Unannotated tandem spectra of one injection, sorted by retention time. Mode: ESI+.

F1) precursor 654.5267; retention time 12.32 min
283.2569(2.32) 309.2808(5.29) 337.1031(100.00)
338.1057(30.44) 339.1060(5.97) 343.2218(3.86)
369.2362(8.53) 370.2393(2.11) 651.5482(7.49)
654.5286(12.67)

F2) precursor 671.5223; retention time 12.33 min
117.0865(11.08) 151.1079(8.07) 175.1262(14.03)
198.1411(7.81) 221.1365(8.52) 230.9800(7.37)
239.1451(7.37) 283.2559(13.96) 301.1783(9.74)
309.2759(16.39) 310.2784(7.43) 325.1929(7.62)
326.1999(7.05) 343.2228(7.81) 345.2343(12.11)
356.3501(9.48) 359.2089(9.48) 365.1415(6.73)
366.1334(8.71) 380.2473(7.05) 385.2315(16.91)
385.2656(7.50) 387.2498(100.00) 388.2532(26.98)
389.2315(22.94) 394.7353(8.45) 555.4380(8.84)
667.7829(41.77) 668.1235(28.32) 668.4586(35.86)
668.5663(9.86) 668.8032(10.70) 669.1237(7.69)
669.4655(6.34) 669.5436(22.55) 671.5167(92.58)

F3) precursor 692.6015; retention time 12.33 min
81.0647(3.94) 119.0798(4.18) 127.1448(2.90)
133.0841(2.83) 153.0856(5.25) 157.0955(3.87)
226.9512(4.39) 227.2295(2.76) 249.1822(3.63)
255.2304(100.00) 256.2286(12.50) 257.2348(2.87)
267.1604(5.04) 279.2325(3.59) 283.2570(24.52)
284.2643(7.22) 289.1780(3.07) 297.2779(10.16)
298.2726(3.28) 309.2834(6.60) 312.2944(3.14)
319.1705(2.80) 337.1162(3.83) 353.0717(3.14)
362.2611(2.87) 380.2392(4.46) 466.3828(3.07)
494.3721(3.45) 612.9065(2.97) 627.4384(4.94)
641.4310(3.66) 667.7911(6.91) 668.4476(3.90)
668.7874(5.15) 689.5143(3.00) 690.6026(4.28)

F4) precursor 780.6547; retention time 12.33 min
127.1445(4.10) 147.1239(4.60) 149.1914(4.37)
167.1074(3.79) 173.1221(5.36) 189.1676(3.70)
192.1415(4.37) 203.1736(4.02) 253.1751(3.93)
255.2282(100.00) 256.2400(9.46) 271.2602(3.75)
277.2107(4.10) 283.2623(5.76) 297.2699(4.86)
299.2549(6.65) 322.7132(4.68) 337.1124(4.68)
343.1900(5.58) 352.8676(4.06) 355.2732(3.79)
367.2029(5.80) 387.3301(3.84) 415.2902(5.62)
464.3358(3.93) 465.3795(4.46) 493.2866(4.37)
527.3279(6.11) 607.9481(3.79) 612.4059(4.10)
642.4465(8.48) 776.5850(7.36) 776.6641(5.09)
777.5992(14.37) 778.5937(11.51) 780.6515(15.39)

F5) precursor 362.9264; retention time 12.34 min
90.9700(11.27) 93.0704(9.25) 105.0289(45.95)
106.0361(11.13) 158.9572(4.83) 163.0718(100.00)
164.0767(21.13) 165.0738(4.36) 171.1150(5.30)
243.0958(7.24) 245.1142(6.04) 268.3042(3.82)
278.1201(4.43) 297.0950(6.44) 361.3580(5.16)

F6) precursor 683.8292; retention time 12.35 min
99.0762(21.30) 115.0703(31.81) 117.0870(77.69)
137.1039(24.85) 157.1196(32.42) 175.1300(75.15)
185.1138(15.67) 186.1210(19.82) 215.1445(22.71)
233.1735(47.09) 234.1760(17.69) 248.1615(16.48)
291.2157(32.81) 302.2092(18.75) 337.1027(35.89)
338.1048(51.17) 339.1133(14.14) 365.1350(78.42)
366.1382(100.00) 367.1405(22.78) 389.2513(36.23)
409.2625(22.91) 438.2859(18.62) 447.2918(73.83)
496.3218(15.27) 503.3216(16.88) 505.3347(62.55)
554.3662(14.33) 563.3708(37.84) 621.4182(21.03)
622.4191(22.11) 666.6365(26.12) 677.4453(18.62)
679.4682(47.75) 680.4563(23.65) 681.5483(41.26)

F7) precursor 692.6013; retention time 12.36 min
95.0409(2.99) 103.0709(2.43) 145.0828(2.86)
151.0941(2.67) 157.1159(2.67) 159.1112(2.29)
175.1072(2.48) 187.1401(3.86) 191.0633(2.54)
193.1562(2.51) 207.1439(5.13) 226.9528(2.56)
239.2410(2.70) 241.2139(3.10) 255.2293(100.00)
256.2345(14.27) 267.1483(2.43) 271.2767(4.18)
283.2606(17.32) 284.2663(2.32) 289.1484(2.75)
297.2762(14.49) 309.2759(5.77) 337.0905(2.35)
353.3154(3.05) 379.1501(2.51) 383.2146(4.26)
389.2516(3.24) 408.2625(2.81) 429.2922(2.43)
435.2766(2.75) 574.4613(2.32) 621.4256(2.37)
679.4538(3.02) 689.5047(3.67) 689.5925(3.34)

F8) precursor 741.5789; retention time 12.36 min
99.0788(9.77) 107.0764(7.84) 117.0476(6.14)
133.0981(10.74) 173.1290(9.21) 177.1034(11.31)
191.1707(8.00) 205.1585(9.21) 226.9461(12.77)
255.2308(18.98) 276.2343(8.40) 283.2339(7.92)
283.2629(30.30) 284.2606(6.22) 313.1788(8.07)
317.2070(11.15) 377.3195(6.38) 400.2131(6.95)
401.2320(10.74) 401.2717(7.67) 403.2212(8.32)
407.2888(6.06) 409.4085(6.62) 431.2363(5.98)
431.2804(12.77) 455.3099(10.26) 487.8212(6.87)
525.3486(8.81) 676.5624(8.07) 690.5882(6.46)
700.7925(8.07) 738.5281(6.46) 738.5736(13.17)
739.4879(6.30) 739.5972(34.08) 741.5850(100.00)

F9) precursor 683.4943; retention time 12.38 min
115.0703(29.15) 117.0866(42.31) 157.1184(28.93)
159.1345(14.14) 175.1277(46.83) 186.1199(16.31)
195.1481(18.15) 215.1688(14.40) 233.1732(50.29)
291.2143(13.99) 331.2278(14.54) 337.1013(35.08)
338.1034(38.35) 339.1070(15.09) 365.1321(64.11)
366.1365(100.00) 367.1429(48.19) 380.2494(14.06)
389.2525(39.11) 409.2668(13.85) 437.2813(14.95)
438.2881(19.52) 445.2809(20.48) 447.2886(46.56)
448.2897(14.27) 505.3326(27.44) 561.3645(16.99)
563.3687(23.62) 564.3787(20.00) 603.4048(19.52)
621.4210(32.01) 665.6234(14.81) 677.4355(18.70)
679.4545(43.48) 680.4587(21.98) 681.5457(51.66)

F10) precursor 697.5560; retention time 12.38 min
121.1003(2.94) 151.0982(2.94) 175.1322(2.82)
179.0985(2.91) 181.1409(2.27) 207.1167(2.60)
207.1374(5.27) 215.1805(2.58) 226.9469(2.73)
237.1495(3.60) 253.0777(4.00) 255.2363(2.51)
256.2275(6.76) 257.2390(2.67) 281.2546(2.60)
289.1398(4.88) 301.1520(2.24) 306.2503(3.03)
323.2531(3.06) 337.1065(2.82) 379.9169(2.64)
383.2786(2.24) 385.2352(4.91) 386.2382(2.33)
397.3788(3.85) 402.2643(3.27) 411.2527(3.06)
415.2984(3.57) 457.3692(2.36) 495.4474(2.39)
560.4901(6.48) 631.4691(2.30) 693.6205(3.09)
694.5968(6.12) 695.5807(24.78) 697.5538(100.00)

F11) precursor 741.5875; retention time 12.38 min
109.1040(10.38) 124.0791(7.42) 149.1276(6.87)
175.0712(7.73) 213.1586(6.17) 215.1778(9.52)
234.8885(6.79) 235.1269(7.50) 255.2330(12.41)
256.2348(11.71) 257.2262(12.34) 288.9546(7.81)
307.2570(20.21) 309.2721(6.71) 313.2841(8.28)
315.2936(7.03) 359.2227(7.73) 362.9747(6.48)
375.2859(7.03) 383.3834(9.37) 387.2120(8.28)
397.3826(7.50) 400.2431(6.32) 401.2342(13.04)
411.3608(13.27) 413.2513(8.43) 427.2752(15.30)
454.3005(8.67) 497.3463(7.10) 602.5124(8.43)
675.5077(6.56) 677.6311(6.40) 738.4983(6.32)
738.6065(14.83) 739.5867(36.52) 741.5793(100.00)

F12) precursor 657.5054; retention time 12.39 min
93.0678(6.62) 101.0541(6.62) 145.1185(6.27)
177.1116(7.61) 216.9181(8.03) 233.1633(11.27)
249.0936(6.56) 265.1479(8.95) 305.1736(7.47)
306.9070(6.98) 309.2761(100.00) 310.2817(18.32)
311.2931(23.40) 312.2933(6.84) 317.1717(18.53)
343.2216(48.71) 345.1992(11.41) 345.2466(8.88)
346.2965(9.16) 355.3143(6.48) 359.2151(6.84)
360.1052(6.76) 365.1245(9.80) 371.2508(12.40)
381.2405(6.20) 403.2505(6.48) 447.2860(10.99)
453.0407(6.56) 505.3386(6.20) 565.4069(8.53)
587.5472(6.48) 621.4100(8.03) 653.5335(15.22)
654.5294(65.14) 655.4383(8.46) 655.5395(42.55)

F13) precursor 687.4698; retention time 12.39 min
117.0868(54.11) 175.1291(40.51) 176.1305(22.39)
233.1708(22.79) 273.1873(53.68) 282.2726(37.96)
291.2152(52.14) 300.2838(21.96) 351.2210(32.86)
380.2409(20.12) 380.7428(30.59) 389.2463(62.17)
409.2608(27.34) 438.2891(100.00) 445.2757(31.58)
447.2883(32.01) 448.2905(24.51) 467.3152(32.01)
496.3441(23.09) 496.8263(29.46) 503.3126(21.81)
505.3292(70.69) 524.3456(23.80) 525.8605(22.94)
563.3723(59.47) 564.3757(43.21) 612.4065(23.09)
621.4123(61.61) 622.4206(34.98) 666.6327(46.44)
679.4680(21.39) 680.4578(22.79) 684.5396(39.10)
685.4449(20.12) 685.5103(66.71) 685.6439(25.21)

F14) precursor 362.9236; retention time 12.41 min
90.9731(14.71) 105.0287(66.75) 106.0355(6.54)
106.8822(3.79) 158.9647(7.32) 163.0720(100.00)
164.0752(6.67) 228.0340(4.90) 243.0977(26.22)
327.1518(4.32)

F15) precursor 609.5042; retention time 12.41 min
111.1134(8.12) 134.1023(7.50) 145.0931(8.29)
147.1239(5.83) 148.1285(7.15) 149.1370(8.83)
183.1023(12.01) 226.9533(9.00) 241.0807(5.91)
243.1688(6.09) 255.2274(5.91) 256.2335(6.09)
283.2554(17.13) 284.2583(14.83) 285.1342(5.91)
299.1601(25.78) 300.1621(5.83) 309.2726(7.68)
310.2815(12.98) 311.1945(9.09) 311.2885(5.91)
312.2065(8.56) 313.1710(6.62) 329.2077(9.97)
336.9843(7.15) 337.0993(8.65) 338.1070(6.27)
365.1407(6.88) 419.0005(8.21) 467.3486(7.50)
509.1573(5.91) 540.2999(9.27) 590.3740(6.88)
606.3951(6.35) 607.5110(9.00) 609.5025(100.00)

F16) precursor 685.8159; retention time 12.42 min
115.0723(27.37) 117.0864(40.38) 157.1181(34.25)
175.1281(63.18) 185.1107(21.97) 186.1212(49.24)
197.1132(24.88) 215.1437(35.74) 233.1696(62.21)
244.1607(29.20) 273.1849(41.28) 291.2149(31.01)
331.7267(22.89) 371.2364(27.78) 389.2513(50.83)
409.2686(27.37) 409.7624(27.86) 429.2850(29.59)
438.2905(30.93) 445.2770(22.39) 447.2898(100.00)
467.3073(44.53) 503.3147(26.20) 505.3337(91.70)
506.3392(29.86) 524.3510(24.88) 525.3597(29.69)
563.3742(75.20) 564.3783(28.93) 565.3768(20.15)
619.3940(23.63) 621.4152(49.58) 666.6306(23.05)
679.4625(84.47) 680.4632(24.88) 683.5444(32.18)

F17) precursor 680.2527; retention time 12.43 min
108.0798(2.10) 115.0730(2.22) 117.0868(4.27)
175.1296(3.07) 233.1711(4.56) 291.2210(3.02)
337.1029(33.79) 338.1030(6.18) 365.1338(100.00)
366.1363(20.67) 367.1413(3.20) 389.2482(4.11)
447.2932(4.41) 505.3400(5.19) 563.3749(4.28)
621.4149(2.75) 677.4571(2.17)

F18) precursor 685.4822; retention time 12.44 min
99.0771(32.01) 115.0732(29.15) 117.0876(91.16)
157.1185(55.62) 175.1308(78.12) 186.1203(69.63)
215.1428(37.40) 233.1741(99.95) 255.1514(23.73)
273.1854(52.00) 291.2148(48.80) 313.1970(24.19)
380.2486(28.05) 389.2523(55.52) 390.2509(19.90)
409.2637(46.14) 438.2878(38.28) 445.2750(19.96)
447.2901(100.00) 448.2906(41.94) 467.3057(35.96)
467.8072(27.81) 487.3214(20.24) 496.3297(19.73)
503.3217(22.63) 505.3380(60.16) 563.3785(56.15)
564.3774(23.96) 583.9017(18.91) 619.4031(23.21)
621.4186(46.66) 677.4454(22.46) 679.4614(73.29)
680.4610(27.81) 683.5267(25.24) 685.4781(31.52)

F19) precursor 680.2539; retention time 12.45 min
99.0766(3.69) 108.0814(3.46) 115.0706(2.19)
117.0861(5.59) 151.1152(2.37) 157.1183(4.80)
158.9634(3.18) 175.1291(8.22) 185.1121(2.47)
226.9472(2.58) 233.1681(2.43) 337.1025(55.32)
338.1070(9.12) 365.0925(3.21) 365.1349(100.00)
366.1390(26.25) 367.1449(3.12) 367.2585(2.07)
371.2401(2.09) 389.2456(3.79) 447.2938(4.75)
505.3325(2.92) 561.3636(2.24) 563.3744(7.54)
621.4167(4.46) 622.4240(3.13) 677.4460(2.87)
677.5714(2.37)

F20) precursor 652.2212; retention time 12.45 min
255.2303(7.03) 337.1027(100.00) 338.1069(21.20)
339.1056(2.68)

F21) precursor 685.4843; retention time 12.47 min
115.0714(27.71) 117.0863(100.00) 118.0921(17.98)
157.1192(46.31) 175.1296(78.81) 186.1205(56.10)
233.1732(78.96) 244.1614(25.12) 247.8310(24.23)
273.1848(29.86) 291.2138(30.00) 302.2060(26.56)
313.1954(19.21) 380.2403(17.69) 389.2499(55.86)
390.2553(19.41) 409.2653(39.43) 409.7697(25.95)
429.2834(18.41) 438.2834(41.06) 438.7869(31.71)
447.2925(88.33) 448.2906(22.66) 467.3114(24.56)
467.8056(25.76) 503.3195(17.83) 505.3340(79.20)
506.3381(20.98) 525.8584(22.46) 563.3725(74.12)
564.3807(30.05) 621.4164(68.75) 622.4127(23.74)
666.6401(17.03) 679.4584(51.03) 680.4589(26.46)

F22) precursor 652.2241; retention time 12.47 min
255.2304(8.70) 256.2330(2.76) 337.1023(100.00)
338.1068(25.44) 339.1061(2.87)

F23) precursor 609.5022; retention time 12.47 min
123.1135(5.22) 135.1181(5.83) 151.0891(5.35)
196.0832(4.12) 199.1465(5.22) 226.9478(6.25)
239.1362(4.46) 255.2272(12.77) 269.1284(5.29)
282.3278(5.63) 283.2593(21.69) 284.2607(4.19)
291.2140(4.74) 299.1566(7.68) 300.1621(5.35)
304.9716(5.90) 309.2697(4.80) 311.1927(15.31)
315.1924(4.46) 316.3157(4.12) 327.2404(4.67)
337.1052(12.42) 338.0986(10.23) 417.0374(4.19)
433.0515(5.01) 593.4700(4.12) 607.4248(5.42)
607.5280(14.00) 607.5796(8.03) 609.5013(100.00)

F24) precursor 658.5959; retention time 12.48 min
91.0634(9.78) 99.1193(10.05) 149.0941(7.23)
151.0922(7.67) 161.1435(8.54) 177.1164(7.14)
177.1576(8.19) 190.0130(7.05) 263.2651(7.31)
271.1643(7.57) 277.1824(11.46) 281.2469(11.63)
285.1816(7.31) 287.2054(9.16) 288.1929(8.02)
309.2776(100.00) 310.2793(21.77) 311.2927(55.32)
317.1688(47.14) 318.1709(7.31) 329.2065(14.62)
342.2018(10.13) 343.2271(21.58) 345.2085(11.19)
346.2496(8.02) 371.2420(8.98) 373.2389(7.75)
375.2153(7.05) 377.2073(8.46) 394.9101(8.64)
401.2601(7.40) 402.2660(10.57) 505.3293(11.90)
655.4686(15.15) 655.5437(34.01) 656.5184(13.39)

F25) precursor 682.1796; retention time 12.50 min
99.0762(4.28) 117.0877(18.77) 157.1188(11.00)
175.1302(14.86) 186.1218(6.06) 215.1452(3.56)
224.1659(3.24) 233.1715(17.40) 244.1657(4.53)
291.2140(9.27) 313.1990(3.74) 331.2083(3.44)
337.1046(51.07) 338.1049(11.10) 349.2567(4.96)
351.2236(3.29) 365.1348(100.00) 366.1391(27.88)
367.1429(4.43) 389.2469(11.50) 438.2881(6.30)
447.2939(17.36) 448.2961(5.25) 467.3116(4.02)
505.3329(10.54) 525.3553(3.71) 563.3722(8.05)
564.3809(3.71) 607.3885(6.35) 621.4175(10.05)
663.4506(8.59) 664.4535(6.52) 666.6402(3.75)
679.4572(10.85) 680.4689(5.27) 680.5305(3.31)

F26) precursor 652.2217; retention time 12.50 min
255.2296(7.38) 256.2331(2.92) 283.2598(2.63)
337.1037(100.00) 338.1079(21.25) 339.1119(3.73)

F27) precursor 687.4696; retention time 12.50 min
115.0721(13.59) 117.0878(37.14) 157.1173(32.62)
175.1297(39.48) 186.1217(21.57) 215.1422(15.47)
233.1739(25.19) 244.1652(20.37) 273.1840(14.23)
291.2151(12.61) 302.2044(17.96) 331.2114(14.61)
380.2463(15.25) 389.2496(32.33) 390.2552(13.48)
409.2636(28.68) 438.2886(42.17) 438.7875(18.52)
447.2919(47.85) 448.2961(19.76) 467.3056(31.93)
467.8182(16.23) 496.3275(18.82) 503.3131(19.27)
505.3305(54.12) 506.3413(13.74) 554.3746(13.29)
563.3756(48.28) 564.3872(19.54) 621.4179(34.83)
622.4177(29.40) 666.6405(13.93) 679.4601(42.26)
680.4614(14.98) 685.4349(100.00) 687.4740(100.00)

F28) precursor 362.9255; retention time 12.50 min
90.9873(6.09) 97.0216(5.58) 105.0293(37.40)
107.0349(5.90) 136.0460(5.84) 151.1074(4.68)
158.9604(5.13) 163.0733(100.00) 164.0760(20.52)
177.1571(5.33) 197.1331(4.55) 201.1556(3.72)
226.9484(6.67) 243.0990(12.77) 244.0870(5.84)
270.1085(5.52) 288.1149(4.68) 295.1407(4.36)
361.2333(4.43)

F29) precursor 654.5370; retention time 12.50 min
195.0963(2.05) 241.1566(3.19) 309.2788(3.66)
337.1027(100.00) 338.1073(31.27) 339.1076(5.90)
343.2203(2.05) 651.5110(2.95) 651.5566(5.64)
652.5627(4.88) 654.5325(13.83)

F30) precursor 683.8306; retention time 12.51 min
87.0391(16.33) 99.0757(19.36) 115.0708(31.71)
117.0868(77.39) 157.1206(43.16) 175.1300(100.00)
186.1202(45.14) 215.1425(46.09) 233.1744(71.04)
244.1609(30.13) 273.1836(34.67) 291.2141(23.36)
331.2083(21.51) 337.1009(17.47) 365.1339(41.06)
366.1364(25.63) 389.2501(56.49) 409.2636(23.06)
409.7610(16.28) 438.2842(22.83) 438.7838(18.32)
447.2923(64.45) 467.3142(19.69) 467.8029(21.68)
505.3347(65.43) 506.3424(18.87) 563.3743(51.86)
564.3761(17.93) 607.3883(23.16) 608.3979(22.53)
621.4154(41.48) 622.4193(17.03) 663.4495(25.15)
664.4540(39.01) 666.6363(18.55) 679.4616(63.92)

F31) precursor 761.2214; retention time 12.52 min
115.0722(49.12) 117.0864(94.29) 137.1030(19.92)
157.0992(20.08) 157.1186(46.90) 175.1302(88.72)
186.1201(21.83) 206.1381(15.93) 215.1416(28.96)
215.1546(33.28) 233.1712(100.00) 234.1772(18.84)
244.1646(44.56) 291.2144(51.46) 302.2050(48.05)
309.2301(30.30) 313.1962(17.09) 349.2558(26.46)
389.2503(30.30) 409.2647(21.66) 438.3042(16.60)
438.7816(18.33) 445.2284(24.40) 447.2867(29.79)
467.3114(38.75) 496.3270(27.05) 505.3314(29.64)
554.3711(20.25) 563.3754(45.65) 564.3805(20.67)
621.4119(39.43) 679.4607(53.17) 680.4532(34.28)
737.4927(31.27) 738.5026(19.09) 759.5997(18.84)

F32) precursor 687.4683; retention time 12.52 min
115.0721(5.59) 117.0867(10.89) 157.0992(4.79)
157.1200(5.12) 175.1306(11.80) 186.1223(9.58)
206.1380(5.76) 215.1414(11.32) 233.1734(12.99)
273.1854(5.18) 313.1962(7.82) 331.2135(4.78)
351.2191(5.65) 380.2392(10.01) 389.2466(25.54)
390.2531(5.40) 409.2644(15.76) 438.2846(9.83)
438.7833(4.82) 445.2726(5.55) 447.2893(16.05)
448.3041(6.26) 467.3046(21.62) 496.3269(8.91)
505.3353(12.02) 554.3672(7.34) 563.3759(13.54)
564.3775(5.47) 582.3817(4.91) 621.4159(12.84)
622.4183(7.17) 661.4605(4.58) 679.4681(21.51)
680.4568(8.47) 685.4344(100.00) 687.4664(43.85)

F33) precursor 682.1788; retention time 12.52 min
99.0781(4.52) 115.0727(4.78) 117.0873(16.70)
157.1194(10.35) 175.1289(17.00) 186.1199(8.48)
195.1476(3.96) 215.1443(6.66) 233.1729(17.85)
244.1648(5.99) 273.1831(3.93) 291.2150(9.58)
337.1034(45.02) 338.1063(11.51) 365.1343(100.00)
366.1374(22.01) 367.1394(6.97) 367.2704(3.81)
380.2421(6.54) 389.2507(11.86) 407.2929(3.72)
409.2632(4.38) 425.3067(3.79) 447.2903(11.27)
505.3358(10.96) 506.3371(4.12) 551.3298(3.84)
563.3725(10.88) 564.3800(6.99) 607.3890(13.02)
608.3932(4.64) 621.4142(11.07) 663.4522(25.32)
664.4566(15.73) 679.4614(11.99) 680.4643(5.20)

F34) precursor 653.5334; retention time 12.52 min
167.1036(2.11) 195.1002(2.37) 317.1747(2.55)
337.1021(100.00) 338.1075(22.71) 339.1073(4.08)
371.2589(2.32) 651.5441(5.66) 653.5331(36.38)

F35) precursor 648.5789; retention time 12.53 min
255.2297(34.57) 256.2345(4.42) 283.2621(3.77)
337.1028(100.00) 338.1071(12.04)

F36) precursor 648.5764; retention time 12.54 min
255.2287(34.16) 256.2344(5.38) 283.2648(5.20)
337.1026(100.00) 338.1076(14.59)

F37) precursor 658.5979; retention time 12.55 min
177.1114(7.13) 189.1578(6.31) 195.1193(7.47)
217.0777(6.38) 225.0942(4.96) 226.9481(9.03)
233.0643(5.09) 255.2294(4.75) 263.2559(4.96)
283.2603(7.40) 285.2234(4.96) 309.2749(100.00)
310.2782(19.01) 311.2852(17.79) 312.3030(4.48)
317.1711(45.21) 319.1864(4.62) 321.2334(6.45)
343.2224(12.42) 344.2167(5.84) 345.2449(6.93)
347.2096(8.15) 348.2222(4.62) 365.1435(4.55)
371.2402(4.55) 372.2639(7.33) 401.2651(4.82)
413.3427(4.48) 438.2737(8.55) 457.0694(8.76)
483.9539(4.55) 501.4200(5.09) 617.4658(5.02)
654.5324(10.25) 655.5561(19.27) 656.5722(11.20)

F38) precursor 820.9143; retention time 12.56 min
87.0412(14.88) 99.0736(16.88) 108.0820(16.66)
115.0726(30.20) 117.0886(51.07) 157.1195(35.52)
175.1296(54.83) 186.1200(28.69) 215.1424(25.81)
233.1720(62.74) 244.1628(41.97) 273.1818(25.32)
291.2151(27.59) 302.2054(16.37) 337.1003(28.32)
389.2512(20.48) 409.7697(14.29) 438.7850(15.43)
447.2925(28.61) 467.3063(36.11) 496.3276(23.05)
505.3422(19.90) 525.8557(14.78) 533.4341(14.33)
563.3727(22.91) 621.4171(37.30) 655.6058(22.36)
679.4542(22.95) 685.4354(100.00) 686.4356(44.38)
737.4989(22.17) 795.5477(25.54) 796.5500(14.43)
817.6964(48.10) 818.6226(15.92) 818.7095(71.78)

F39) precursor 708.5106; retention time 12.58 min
95.0542(3.81) 153.0836(3.28) 158.9628(3.54)
159.1154(4.07) 207.0936(3.45) 225.1340(3.51)
226.9529(3.69) 235.1652(4.45) 270.3198(3.49)
337.0996(5.27) 365.1342(100.00) 366.1373(33.86)
416.2656(3.31) 439.2000(4.45) 440.2114(3.40)
495.2595(36.69) 496.2726(7.20) 497.2653(4.98)
525.8700(3.69) 551.3280(52.54) 552.3284(26.54)
553.3299(4.63) 607.3884(53.27) 608.3914(27.49)
609.3964(5.10) 663.4539(31.71) 664.4574(23.84)
665.4611(8.49) 686.7988(10.95) 687.1492(4.42)
687.4518(3.98) 687.8024(3.49) 705.5547(7.56)
705.8010(4.33) 706.5688(6.32) 708.5123(3.57)

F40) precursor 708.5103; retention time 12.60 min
135.1129(3.12) 149.0551(3.34) 172.1239(2.75)
267.1538(2.85) 279.1572(6.31) 337.0970(4.11)
350.2406(3.22) 351.8823(5.04) 365.1329(100.00)
366.1385(21.37) 367.1427(15.47) 398.2028(2.82)
399.3953(2.88) 411.3665(3.12) 439.2294(2.91)
495.2661(35.64) 495.3368(3.68) 496.2702(17.94)
497.2785(4.27) 551.3245(46.09) 552.3267(24.38)
553.3288(8.79) 607.3908(68.51) 608.3398(5.35)
608.3898(21.91) 609.3939(6.96) 610.4465(3.40)
663.4478(46.17) 664.4526(15.91) 665.4610(7.43)
686.7987(13.53) 687.1301(11.66) 687.4807(10.33)
705.5664(8.88) 706.4820(4.58) 706.5737(6.87)

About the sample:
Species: Homo sapiens
MS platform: maXis
Study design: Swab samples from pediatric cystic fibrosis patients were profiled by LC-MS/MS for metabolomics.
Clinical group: pediatric cystic fibrosis
Method: maXis LC-MS/MS
Dataset: Pediatric CF samples
Keywords: Cystic fibrosis, pediatric
